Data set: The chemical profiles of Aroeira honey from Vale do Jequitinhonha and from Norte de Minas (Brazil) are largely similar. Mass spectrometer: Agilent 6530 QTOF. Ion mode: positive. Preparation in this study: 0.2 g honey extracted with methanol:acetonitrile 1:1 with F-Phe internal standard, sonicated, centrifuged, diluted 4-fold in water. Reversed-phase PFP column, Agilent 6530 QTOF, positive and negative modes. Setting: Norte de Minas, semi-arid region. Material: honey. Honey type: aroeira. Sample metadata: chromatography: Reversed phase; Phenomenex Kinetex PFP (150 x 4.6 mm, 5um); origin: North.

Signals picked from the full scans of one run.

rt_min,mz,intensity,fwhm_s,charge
7.39,311.131,1.1e3,4,-
7.41,334.141,1.5e3,4,-
7.41,122.969,1.4e3,29,-
7.41,315.158,1.4e3,8,-
7.41,165.054,1.1e3,3,-
7.41,255.265,1.0e3,7,-
7.42,353.303,1.7e3,12,-
7.42,303.146,1.4e3,5,-
7.42,127.073,1.4e3,35,-
7.42,325.271,1.1e3,14,-
7.42,529.155,1.1e3,3,-
7.42,380.134,2.3e3,9,-
7.42,145.075,1.9e3,5,-
7.42,297.241,1.8e3,26,-
7.42,123.098,1.3e3,10,-
7.42,279.159,1.3e3,7,-
7.43,190.086,3.0e3,29,-
7.43,305.114,1.6e3,4,-
7.43,137.964,1.2e3,10,-
7.43,429.238,1.1e3,4,-
7.43,311.134,1.1e3,8,-
7.45,149.059,4.0e3,12,1
7.45,222.113,1.3e3,6,-
7.45,417.164,1.1e3,3,-
7.45,219.049,1.0e3,13,-
7.46,395.181,3.6e3,4,1
7.46,133.064,1.9e3,9,-
7.46,258.172,1.6e3,15,-
7.47,154.050,3.3e3,5,-
7.47,159.067,3.2e3,4,1
7.47,310.092,1.8e3,9,-
7.47,328.140,1.2e3,12,-
7.47,167.036,1.2e3,9,-
7.47,234.149,1.1e3,27,-
7.48,109.029,1.2e3,6,-
7.48,122.067,1.1e3,6,-
7.50,341.145,1.6e3,3,-
7.50,315.152,1.3e3,3,-
7.51,322.130,2.0e3,4,-
7.51,129.102,1.1e3,24,-
7.51,216.979,1.1e3,10,-
7.52,189.076,1.5e3,6,-
7.52,365.097,1.7e3,5,-
7.52,300.181,1.7e3,4,-
7.52,289.122,1.6e3,5,-
7.52,166.958,1.2e3,7,-
7.53,146.060,3.8e3,4,-
7.54,245.078,1.1e3,7,-
7.55,315.155,1.5e3,10,-
7.55,368.105,1.4e3,7,-
7.55,308.114,1.3e3,4,-
7.55,365.133,1.0e3,4,-
7.56,220.134,4.6e3,4,-
7.56,317.114,1.4e3,7,-
7.57,310.096,2.4e3,5,-
7.57,109.065,1.7e3,6,-
7.57,587.110,1.3e3,4,-
7.57,135.080,1.1e3,4,-
7.58,165.055,3.1e3,4,-
7.58,281.102,2.7e3,4,-
7.58,545.128,1.9e3,4,-
7.58,591.125,1.7e3,4,-
7.58,203.083,1.6e3,4,-
7.58,122.069,1.2e3,6,-
7.58,524.196,1.2e3,2,-
7.58,581.094,1.1e3,3,-
7.58,110.976,3.1e3,31,-
7.58,502.191,2.8e3,8,1
7.58,327.107,1.6e3,4,-
7.58,391.204,1.6e3,7,-
7.58,152.981,1.5e3,32,-
7.58,279.162,1.4e3,8,-
7.59,170.996,1.7e3,13,-
7.59,325.273,1.1e3,8,-
7.59,111.044,1.1e3,16,-
7.60,136.075,4.8e3,5,-
7.61,265.023,1.7e3,28,-
7.61,204.060,1.2e3,7,-
7.63,202.087,1.8e3,4,-
7.63,134.892,1.1e3,9,-
7.63,236.127,1.1e3,3,-
7.63,392.286,1.0e3,7,-
7.65,291.135,3.0e3,4,-
7.65,136.062,2.8e3,3,-
7.65,323.073,1.7e3,4,-
7.65,367.136,1.0e3,3,-
7.65,193.930,1.0e3,15,-
7.67,398.181,3.9e3,4,1
7.68,153.139,2.8e3,39,-
7.68,109.029,1.0e3,6,-
7.69,334.128,2.5e3,6,1
7.69,396.102,1.3e3,5,-
7.69,162.092,1.3e3,9,-
7.69,320.116,1.2e3,11,-
7.69,311.136,1.1e3,11,-
7.70,381.144,4.0e3,66,-
7.70,281.137,2.5e3,6,-
7.71,196.097,2.6e3,11,-
7.71,389.178,2.6e3,5,-
7.71,150.092,2.2e3,8,-
